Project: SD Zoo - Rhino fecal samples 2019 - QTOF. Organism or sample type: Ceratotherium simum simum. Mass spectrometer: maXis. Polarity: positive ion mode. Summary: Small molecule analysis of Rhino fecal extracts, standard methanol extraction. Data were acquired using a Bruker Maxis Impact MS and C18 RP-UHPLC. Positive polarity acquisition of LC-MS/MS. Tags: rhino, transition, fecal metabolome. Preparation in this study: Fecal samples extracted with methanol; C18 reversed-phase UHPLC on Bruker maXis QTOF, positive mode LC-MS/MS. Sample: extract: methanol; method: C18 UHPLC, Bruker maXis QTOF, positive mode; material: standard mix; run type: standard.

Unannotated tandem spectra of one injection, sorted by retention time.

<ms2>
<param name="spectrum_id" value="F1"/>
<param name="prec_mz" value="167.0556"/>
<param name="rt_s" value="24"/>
<moz>151.0241 133.0132 84.9604 152.0230 134.0157 75.0264 115.0043 93.0370 123.0788 149.0444</moz>
<RelativeIntensity>100.0 41.4 15.4 10.0 9.2 8.8 6.5 6.3 6.1 5.5</RelativeIntensity>
</ms2>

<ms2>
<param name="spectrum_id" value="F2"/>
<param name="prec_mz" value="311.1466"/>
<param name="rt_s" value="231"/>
<moz>156.0766 108.0445 156.0116 92.0489 154.0609 245.1038 218.0226 173.0582 157.0800 155.0688</moz>
<RelativeIntensity>100.0 36.6 36.0 13.3 12.7 11.7 9.3 6.6 6.4 5.6</RelativeIntensity>
</ms2>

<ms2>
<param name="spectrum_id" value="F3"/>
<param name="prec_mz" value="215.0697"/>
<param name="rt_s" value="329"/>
<moz>184.1125 212.1073 185.1131 103.0075 213.1098 84.9952 128.0602 156.0792 123.0790 196.1144</moz>
<RelativeIntensity>100.0 79.9 13.7 8.0 7.9 6.6 4.8 4.7 4.5 4.4</RelativeIntensity>
</ms2>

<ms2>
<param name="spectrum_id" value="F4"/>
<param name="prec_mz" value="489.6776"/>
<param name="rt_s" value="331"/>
<moz>342.1172 328.1018 268.0970 333.1127 314.0861 319.0980 343.1203 269.1002 388.1080 334.0998</moz>
<RelativeIntensity>100.0 54.7 44.0 31.7 28.1 11.4 10.7 7.9 7.6 6.2</RelativeIntensity>
</ms2>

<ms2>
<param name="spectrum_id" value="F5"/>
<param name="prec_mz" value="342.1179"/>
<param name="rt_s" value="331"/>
<moz>268.0975 334.0965 328.1043 276.0950 298.0768 316.0821 294.1005 280.0674 286.1079 269.1000</moz>
<RelativeIntensity>100.0 16.8 15.8 12.0 10.1 9.7 9.6 9.0 8.7 8.3</RelativeIntensity>
</ms2>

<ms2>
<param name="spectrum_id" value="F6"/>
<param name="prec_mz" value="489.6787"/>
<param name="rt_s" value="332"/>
<moz>342.1182 328.1023 268.0974 333.1141 314.0876 319.0968 343.1206 388.1091 269.1009 334.0996</moz>
<RelativeIntensity>100.0 62.0 45.8 32.0 27.9 13.7 11.9 11.4 9.5 7.2</RelativeIntensity>
</ms2>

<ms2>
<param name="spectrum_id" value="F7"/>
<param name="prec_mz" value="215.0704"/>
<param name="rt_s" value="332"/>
<moz>184.1122 212.1072 185.1161 103.0058 213.1114 84.9610 84.9944 131.9289 156.0812 196.1123</moz>
<RelativeIntensity>100.0 69.0 10.6 10.1 8.4 7.6 6.6 6.0 6.0 4.9</RelativeIntensity>
</ms2>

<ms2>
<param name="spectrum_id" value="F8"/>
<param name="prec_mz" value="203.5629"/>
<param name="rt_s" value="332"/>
<moz>184.1138 185.1140 129.0671</moz>
<RelativeIntensity>100.0 8.5 6.8</RelativeIntensity>
</ms2>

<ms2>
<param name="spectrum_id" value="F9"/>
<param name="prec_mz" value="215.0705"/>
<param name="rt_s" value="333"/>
<moz>184.1120 212.1066 185.1138 213.1099 123.0824 156.0803 137.0995 82.9813 196.1135 97.9923</moz>
<RelativeIntensity>100.0 95.2 17.0 13.2 11.2 11.1 6.2 6.1 5.7 4.8</RelativeIntensity>
</ms2>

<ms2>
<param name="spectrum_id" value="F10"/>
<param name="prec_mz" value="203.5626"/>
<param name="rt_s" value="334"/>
<moz>184.1125 91.0551 185.1140 84.9564</moz>
<RelativeIntensity>100.0 19.0 16.5 14.2</RelativeIntensity>
</ms2>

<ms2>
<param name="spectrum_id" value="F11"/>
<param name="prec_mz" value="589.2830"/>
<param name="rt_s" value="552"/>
<moz>587.5475 123.0431 255.1193 181.0851 197.0788 587.4748 329.1559 251.1232 211.0951 311.1467</moz>
<RelativeIntensity>100.0 44.4 27.2 23.3 19.7 18.7 17.6 14.8 13.5 13.5</RelativeIntensity>
</ms2>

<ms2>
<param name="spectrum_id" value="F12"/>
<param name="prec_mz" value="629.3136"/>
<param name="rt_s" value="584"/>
<moz>123.0418 329.1566 197.0789 181.0815 237.1121 209.0787 311.1448 195.0998 137.0569 313.1647</moz>
<RelativeIntensity>100.0 54.4 45.3 43.6 34.9 30.9 27.8 27.2 26.9 25.7</RelativeIntensity>
</ms2>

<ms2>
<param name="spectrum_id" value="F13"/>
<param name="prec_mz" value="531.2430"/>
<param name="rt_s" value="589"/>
<moz>529.4576 123.0413 181.0838 137.0568 255.1213 197.0789 209.0788 267.1223 179.0669 211.0932</moz>
<RelativeIntensity>100.0 48.0 41.2 34.2 33.9 26.5 26.1 25.4 25.0 21.8</RelativeIntensity>
</ms2>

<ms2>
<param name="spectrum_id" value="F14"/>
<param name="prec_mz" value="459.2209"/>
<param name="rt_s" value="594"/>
<moz>123.0416 255.1208 137.0568 183.0627 197.0783 269.1360 237.1100 329.1577 181.0844 121.0618</moz>
<RelativeIntensity>100.0 89.2 48.8 44.9 39.4 35.4 29.6 27.0 24.8 24.4</RelativeIntensity>
</ms2>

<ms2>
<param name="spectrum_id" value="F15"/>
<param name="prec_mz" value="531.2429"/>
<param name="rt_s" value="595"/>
<moz>529.4577 123.0426 137.0572 255.1204 197.0786 211.0947 237.1110 209.0776 181.0819 121.0611</moz>
<RelativeIntensity>100.0 51.7 45.0 39.1 38.6 34.8 24.8 23.9 22.7 16.8</RelativeIntensity>
</ms2>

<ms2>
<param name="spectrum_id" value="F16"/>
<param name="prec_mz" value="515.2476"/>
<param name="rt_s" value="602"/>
<moz>123.0416 137.0573 181.0831 255.1222 197.0773 195.0984 237.1094 183.0634 179.0698 253.1055</moz>
<RelativeIntensity>100.0 63.3 63.1 58.0 52.8 48.8 48.4 38.0 31.2 30.4</RelativeIntensity>
</ms2>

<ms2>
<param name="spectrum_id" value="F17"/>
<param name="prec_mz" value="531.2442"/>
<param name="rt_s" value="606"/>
<moz>123.0417 237.1104 181.0840 255.1210 529.4606 137.0572 211.0939 197.0789 195.1001 183.0629</moz>
<RelativeIntensity>100.0 36.0 34.6 34.5 32.7 29.4 29.3 25.8 24.7 24.6</RelativeIntensity>
</ms2>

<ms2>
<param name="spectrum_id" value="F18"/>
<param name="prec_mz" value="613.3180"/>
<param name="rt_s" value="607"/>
<moz>123.0425 181.0849 237.1114 137.0571 195.0974 329.1570 255.1206 209.0786 295.1526 311.1461</moz>
<RelativeIntensity>100.0 56.8 53.7 52.1 47.1 41.1 39.6 38.9 38.8 37.4</RelativeIntensity>
</ms2>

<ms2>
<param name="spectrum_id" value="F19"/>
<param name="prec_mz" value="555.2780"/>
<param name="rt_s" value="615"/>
<moz>123.0420 237.1091 181.0831 197.0784 209.0778 195.0990 251.1253 137.0578 235.1316 223.0958</moz>
<RelativeIntensity>100.0 80.2 64.7 54.3 43.6 43.2 41.5 39.3 35.7 35.4</RelativeIntensity>
</ms2>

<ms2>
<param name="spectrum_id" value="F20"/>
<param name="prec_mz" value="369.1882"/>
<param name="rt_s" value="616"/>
<moz>237.1104 123.0415 181.0838 183.0634 223.0942 209.0796 179.0677 367.1698 179.1040 255.1200</moz>
<RelativeIntensity>100.0 93.0 74.2 61.7 52.5 49.5 47.6 35.8 34.9 31.5</RelativeIntensity>
</ms2>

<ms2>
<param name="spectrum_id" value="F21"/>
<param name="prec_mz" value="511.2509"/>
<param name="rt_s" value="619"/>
<moz>123.0417 181.0836 209.0784 237.1098 223.0939 265.1069 509.2613 267.1226 195.0987 137.0567</moz>
<RelativeIntensity>100.0 46.3 42.2 41.2 36.7 29.9 29.0 27.4 26.7 24.9</RelativeIntensity>
</ms2>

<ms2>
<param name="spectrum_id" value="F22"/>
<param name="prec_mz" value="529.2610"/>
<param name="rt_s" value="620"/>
<moz>123.0420 137.0564 181.0835 209.0796 195.0990 255.1194 197.0789 237.1098 179.0673 267.1198</moz>
<RelativeIntensity>100.0 69.6 60.6 51.9 50.0 46.2 45.0 39.2 36.1 34.2</RelativeIntensity>
</ms2>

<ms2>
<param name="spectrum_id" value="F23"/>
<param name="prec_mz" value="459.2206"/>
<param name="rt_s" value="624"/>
<moz>255.1189 123.0417 137.0575 183.0629 269.1360 181.0825 329.1612 197.0785 179.0684 138.0632</moz>
<RelativeIntensity>100.0 97.9 84.8 65.5 56.7 44.3 41.0 38.0 35.9 30.2</RelativeIntensity>
</ms2>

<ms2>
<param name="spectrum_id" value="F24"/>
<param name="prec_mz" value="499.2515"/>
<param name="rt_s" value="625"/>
<moz>123.0414 237.1101 181.0842 195.0993 255.1206 177.0895 179.1043 209.0782 235.1299 193.0841</moz>
<RelativeIntensity>100.0 71.0 52.6 39.9 29.9 28.3 27.6 26.3 26.3 26.2</RelativeIntensity>
</ms2>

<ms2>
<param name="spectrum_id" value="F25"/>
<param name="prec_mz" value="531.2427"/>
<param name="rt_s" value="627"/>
<moz>123.0418 137.0574 197.0788 209.0797 255.1217 181.0833 267.1214 195.0987 211.0936 193.0837</moz>
<RelativeIntensity>100.0 62.0 57.2 52.5 49.1 44.9 33.7 33.1 32.3 29.0</RelativeIntensity>
</ms2>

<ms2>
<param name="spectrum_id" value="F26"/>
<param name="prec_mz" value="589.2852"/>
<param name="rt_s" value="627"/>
<moz>123.0418 181.0845 329.1588 137.0567 197.0787 237.1103 211.0943 255.1196 209.0800 311.1463</moz>
<RelativeIntensity>100.0 52.4 38.0 36.7 34.9 34.5 30.5 30.3 30.0 26.0</RelativeIntensity>
</ms2>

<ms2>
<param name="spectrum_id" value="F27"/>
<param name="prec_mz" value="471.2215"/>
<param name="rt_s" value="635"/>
<moz>123.0410 209.0774 181.0848 267.1200 197.0786 207.0988 471.2211 281.1355 137.0565 237.1077</moz>
<RelativeIntensity>100.0 66.4 50.3 40.4 37.3 36.8 36.0 29.3 27.6 27.0</RelativeIntensity>
</ms2>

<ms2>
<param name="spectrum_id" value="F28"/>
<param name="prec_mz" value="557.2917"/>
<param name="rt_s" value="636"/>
<moz>123.0406 181.0837 237.1102 197.0787 195.0978 255.1204 209.0788 137.0571 211.0956 557.2974</moz>
<RelativeIntensity>100.0 93.3 67.2 64.2 62.6 58.2 47.5 43.8 42.5 42.0</RelativeIntensity>
</ms2>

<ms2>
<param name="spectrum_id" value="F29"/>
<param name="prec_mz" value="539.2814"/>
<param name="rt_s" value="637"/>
<moz>123.0417 237.1089 181.0842 193.0839 295.1508 223.0961 195.0997 537.2629 251.1239 539.2795</moz>
<RelativeIntensity>100.0 77.9 65.1 54.5 51.1 45.0 37.7 37.5 36.6 33.1</RelativeIntensity>
</ms2>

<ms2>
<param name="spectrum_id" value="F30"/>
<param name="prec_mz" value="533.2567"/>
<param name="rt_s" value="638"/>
<moz>123.0413 197.0779 137.0569 255.1219 531.3603 181.0842 211.0952 195.0991 193.0835 271.1169</moz>
<RelativeIntensity>100.0 59.6 57.8 57.0 36.1 33.7 33.5 32.0 24.5 23.7</RelativeIntensity>
</ms2>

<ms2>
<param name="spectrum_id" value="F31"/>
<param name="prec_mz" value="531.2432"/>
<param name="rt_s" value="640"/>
<moz>123.0421 255.1200 197.0776 137.0572 181.0838 237.1096 209.0824 121.0639 195.0988 529.2659</moz>
<RelativeIntensity>100.0 60.7 55.2 48.0 38.8 33.0 28.3 26.2 25.5 24.2</RelativeIntensity>
</ms2>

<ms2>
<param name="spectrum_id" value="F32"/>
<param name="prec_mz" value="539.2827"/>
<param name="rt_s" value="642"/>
<moz>123.0412 237.1097 181.0838 295.1528 195.0991 179.0686 293.1349 209.0790 251.1233 223.0950</moz>
<RelativeIntensity>100.0 89.8 67.9 65.8 55.9 48.1 41.9 41.5 41.2 36.1</RelativeIntensity>
</ms2>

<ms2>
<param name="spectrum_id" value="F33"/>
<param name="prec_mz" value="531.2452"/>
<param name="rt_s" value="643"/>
<moz>123.0418 255.1210 197.0791 137.0568 181.0839 237.1093 195.0971 209.0787 211.0945 529.2637</moz>
<RelativeIntensity>100.0 46.6 45.7 45.3 45.1 35.3 32.3 29.2 29.0 21.9</RelativeIntensity>
</ms2>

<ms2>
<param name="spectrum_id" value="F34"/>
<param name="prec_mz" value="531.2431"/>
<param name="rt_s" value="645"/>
<moz>123.0418 255.1204 137.0573 197.0785 209.0797 181.0835 211.0951 195.0995 267.1201 179.0688</moz>
<RelativeIntensity>100.0 72.1 64.7 56.3 54.7 44.6 39.6 37.6 33.3 33.1</RelativeIntensity>
</ms2>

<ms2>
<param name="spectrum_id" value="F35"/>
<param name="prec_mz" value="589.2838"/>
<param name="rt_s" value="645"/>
<moz>123.0419 255.1213 329.1563 137.0578 197.0788 181.0838 209.0803 237.1099 179.0690 195.0981</moz>
<RelativeIntensity>100.0 60.8 58.5 55.3 44.7 40.4 39.6 34.5 33.8 33.3</RelativeIntensity>
</ms2>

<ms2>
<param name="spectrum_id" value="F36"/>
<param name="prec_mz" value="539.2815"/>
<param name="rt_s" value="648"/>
<moz>123.0422 181.0837 195.0987 295.1521 209.0781 237.1096 223.0952 197.0776 539.2846 193.0847</moz>
<RelativeIntensity>100.0 82.4 64.0 60.0 58.6 53.9 48.5 47.4 47.3 43.8</RelativeIntensity>
</ms2>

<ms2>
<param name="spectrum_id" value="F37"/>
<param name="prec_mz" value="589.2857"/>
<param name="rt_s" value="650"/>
<moz>123.0414 181.0836 197.0798 255.1189 237.1106 195.1004 329.1570 209.0798 137.0573 587.3063</moz>
<RelativeIntensity>100.0 58.3 55.5 52.5 49.3 46.4 39.4 38.3 29.6 29.3</RelativeIntensity>
</ms2>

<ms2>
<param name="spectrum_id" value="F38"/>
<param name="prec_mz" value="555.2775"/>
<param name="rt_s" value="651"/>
<moz>123.0417 181.0834 237.1104 195.0998 295.1507 255.1207 251.1259 193.0858 209.0784 197.0769</moz>
<RelativeIntensity>100.0 63.3 53.3 47.1 45.3 43.3 41.1 40.8 35.7 35.5</RelativeIntensity>
</ms2>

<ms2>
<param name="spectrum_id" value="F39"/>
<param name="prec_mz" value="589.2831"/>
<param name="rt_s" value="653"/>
<moz>123.0419 137.0577 255.1203 181.0853 329.1555 237.1096 197.0786 195.0996 209.0777 211.0948</moz>
<RelativeIntensity>100.0 78.0 76.6 72.7 65.6 61.0 60.4 53.0 36.3 35.0</RelativeIntensity>
</ms2>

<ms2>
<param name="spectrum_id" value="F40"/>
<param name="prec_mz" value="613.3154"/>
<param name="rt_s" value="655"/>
<moz>123.0412 237.1107 181.0829 311.1470 195.0998 255.1217 295.1544 137.0573 253.1061 329.1595</moz>
<RelativeIntensity>100.0 63.1 60.7 46.0 42.8 42.2 39.9 39.0 37.2 36.2</RelativeIntensity>
</ms2>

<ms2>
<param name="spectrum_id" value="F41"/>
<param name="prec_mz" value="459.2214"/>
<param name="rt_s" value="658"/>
<moz>123.0422 255.1215 183.0625 197.0789 269.1379 137.0563 181.0832 329.1562 195.1005 193.0833</moz>
<RelativeIntensity>100.0 75.4 67.8 64.2 61.4 56.5 39.5 33.5 23.9 21.9</RelativeIntensity>
</ms2>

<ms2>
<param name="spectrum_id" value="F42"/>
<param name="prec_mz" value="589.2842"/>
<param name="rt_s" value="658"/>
<moz>123.0415 255.1192 197.0790 137.0580 329.1570 237.1104 181.0842 195.0991 209.0778 211.0944</moz>
<RelativeIntensity>100.0 59.8 57.0 56.0 50.5 43.8 42.8 42.0 35.3 33.1</RelativeIntensity>
</ms2>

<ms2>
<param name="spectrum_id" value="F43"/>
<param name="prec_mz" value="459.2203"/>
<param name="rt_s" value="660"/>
<moz>123.0419 137.0577 255.1210 269.1368 183.0634 181.0832 197.0785 237.1108 195.0997 121.0631</moz>
<RelativeIntensity>100.0 59.0 53.6 43.4 41.0 34.2 31.9 26.5 23.2 17.6</RelativeIntensity>
</ms2>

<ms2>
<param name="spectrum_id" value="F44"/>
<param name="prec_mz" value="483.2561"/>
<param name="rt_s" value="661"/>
<moz>123.0416 237.1101 223.0953 181.0833 195.1013 209.0789 197.0780 295.1487 235.1347 481.2446</moz>
<RelativeIntensity>100.0 77.2 53.7 50.8 45.7 39.5 37.8 36.8 31.8 30.5</RelativeIntensity>
</ms2>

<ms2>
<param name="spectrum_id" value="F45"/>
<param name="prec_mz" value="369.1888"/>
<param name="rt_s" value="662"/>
<moz>237.1100 123.0410 183.0637 179.0670 369.1903 209.0784 181.0843 367.2060 179.1031 255.1196</moz>
<RelativeIntensity>100.0 84.1 65.8 62.4 55.6 48.3 44.2 39.2 35.3 34.1</RelativeIntensity>
</ms2>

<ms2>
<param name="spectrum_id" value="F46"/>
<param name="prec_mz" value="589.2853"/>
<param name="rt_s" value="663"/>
<moz>123.0414 329.1563 137.0583 197.0785 181.0835 195.1000 209.0776 255.1217 237.1106 325.1618</moz>
<RelativeIntensity>100.0 62.7 56.4 55.2 53.0 44.8 39.8 37.7 31.9 30.6</RelativeIntensity>
</ms2>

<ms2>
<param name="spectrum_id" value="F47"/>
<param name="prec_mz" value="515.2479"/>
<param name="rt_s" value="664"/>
<moz>123.0417 237.1097 181.0840 137.0572 197.0784 255.1203 195.0991 209.0795 183.0640 251.1244</moz>
<RelativeIntensity>100.0 69.0 64.7 54.8 40.3 39.2 36.9 35.7 31.3 30.8</RelativeIntensity>
</ms2>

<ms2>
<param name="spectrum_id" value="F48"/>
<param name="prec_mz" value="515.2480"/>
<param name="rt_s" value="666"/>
<moz>123.0412 181.0837 197.0796 195.0993 255.1201 237.1111 137.0575 209.0810 183.0642 267.1201</moz>
<RelativeIntensity>100.0 76.1 46.1 41.6 41.4 37.8 34.2 29.2 27.7 27.6</RelativeIntensity>
</ms2>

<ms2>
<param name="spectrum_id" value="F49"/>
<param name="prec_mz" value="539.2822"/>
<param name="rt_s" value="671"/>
<moz>282.2800 123.0417 299.3062 283.2821 181.0838 237.1114 195.0999 295.1525 281.2957 235.1303</moz>
<RelativeIntensity>100.0 27.4 23.2 22.0 20.0 19.3 15.2 14.4 13.6 12.6</RelativeIntensity>
</ms2>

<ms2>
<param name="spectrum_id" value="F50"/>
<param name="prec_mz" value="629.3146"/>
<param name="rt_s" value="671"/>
<moz>123.0415 329.1587 137.0575 181.0826 209.0788 197.0788 195.1001 255.1187 237.1101 295.1525</moz>
<RelativeIntensity>100.0 66.3 58.3 57.5 51.8 46.7 41.4 41.4 39.4 32.8</RelativeIntensity>
</ms2>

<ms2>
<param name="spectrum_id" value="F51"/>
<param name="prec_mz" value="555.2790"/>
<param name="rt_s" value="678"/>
<moz>123.0417 181.0834 237.1101 295.1504 195.0997 223.0955 137.0575 197.0784 193.0846 555.2816</moz>
<RelativeIntensity>100.0 91.9 58.0 50.5 49.9 47.7 47.0 45.3 45.0 37.4</RelativeIntensity>
</ms2>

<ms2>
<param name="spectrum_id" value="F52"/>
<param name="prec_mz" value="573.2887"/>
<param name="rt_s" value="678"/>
<moz>123.0414 181.0835 195.0999 237.1093 255.1195 137.0576 197.0793 209.0789 573.2924 251.1271</moz>
<RelativeIntensity>100.0 90.6 66.2 64.7 60.4 59.9 54.8 49.5 45.8 42.6</RelativeIntensity>
</ms2>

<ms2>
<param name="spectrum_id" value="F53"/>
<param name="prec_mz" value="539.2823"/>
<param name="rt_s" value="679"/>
<moz>282.2812 123.0420 237.1119 195.0987 181.0833 283.2842 193.0848 299.3074 137.0569 537.2614</moz>
<RelativeIntensity>100.0 36.9 23.9 20.4 19.8 19.6 18.1 17.3 17.0 14.5</RelativeIntensity>
</ms2>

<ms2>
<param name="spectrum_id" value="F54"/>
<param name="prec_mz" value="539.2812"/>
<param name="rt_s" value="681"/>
<moz>282.2811 123.0421 237.1100 181.0836 283.2818 295.1515 137.0571 223.0945 197.0782 209.0781</moz>
<RelativeIntensity>100.0 49.2 40.1 36.1 30.8 27.4 23.9 21.6 21.6 20.7</RelativeIntensity>
</ms2>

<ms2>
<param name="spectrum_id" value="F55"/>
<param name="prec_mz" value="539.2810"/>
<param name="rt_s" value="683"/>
<moz>282.2798 123.0420 237.1094 295.1514 193.0831 223.0952 195.1012 209.0792 197.0782 181.0842</moz>
<RelativeIntensity>100.0 47.1 40.3 36.3 27.8 27.5 23.1 22.7 21.3 20.7</RelativeIntensity>
</ms2>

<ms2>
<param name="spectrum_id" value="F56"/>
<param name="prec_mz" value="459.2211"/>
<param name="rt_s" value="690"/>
<moz>123.0427 255.1205 137.0568 269.1355 181.0851 183.0630 197.0793 329.1574 237.1112 121.0626</moz>
<RelativeIntensity>100.0 86.8 68.7 62.9 54.5 51.5 44.1 41.1 32.1 27.8</RelativeIntensity>
</ms2>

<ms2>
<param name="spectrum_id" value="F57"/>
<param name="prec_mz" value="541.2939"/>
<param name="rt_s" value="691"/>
<moz>123.0416 181.0835 237.1099 209.0791 195.0990 295.1508 539.2879 541.3009 197.0784 221.1153</moz>
<RelativeIntensity>100.0 92.3 65.2 57.8 55.2 44.4 41.3 39.9 39.8 37.0</RelativeIntensity>
</ms2>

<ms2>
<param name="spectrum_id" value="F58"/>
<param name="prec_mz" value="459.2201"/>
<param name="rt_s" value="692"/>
<moz>123.0414 255.1208 183.0633 181.0836 137.0574 197.0795 269.1374 329.1558 165.0525 237.1101</moz>
<RelativeIntensity>100.0 85.6 59.1 58.4 56.1 55.5 46.0 34.7 28.7 25.2</RelativeIntensity>
</ms2>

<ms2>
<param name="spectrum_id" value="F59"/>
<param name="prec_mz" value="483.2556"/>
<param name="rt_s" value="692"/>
<moz>123.0425 237.1096 181.0834 195.0992 209.0789 137.0579 295.1515 235.1322 193.0844 293.1363</moz>
<RelativeIntensity>100.0 93.4 80.9 51.2 50.1 40.2 36.9 35.1 34.7 34.4</RelativeIntensity>
</ms2>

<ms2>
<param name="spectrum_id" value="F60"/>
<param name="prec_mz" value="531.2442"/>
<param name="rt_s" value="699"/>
<moz>123.0414 197.0787 255.1211 137.0573 181.0851 209.0771 211.0948 195.1001 237.1110 267.1209</moz>
<RelativeIntensity>100.0 73.9 56.6 47.2 46.5 39.6 36.3 35.5 31.6 24.2</RelativeIntensity>
</ms2>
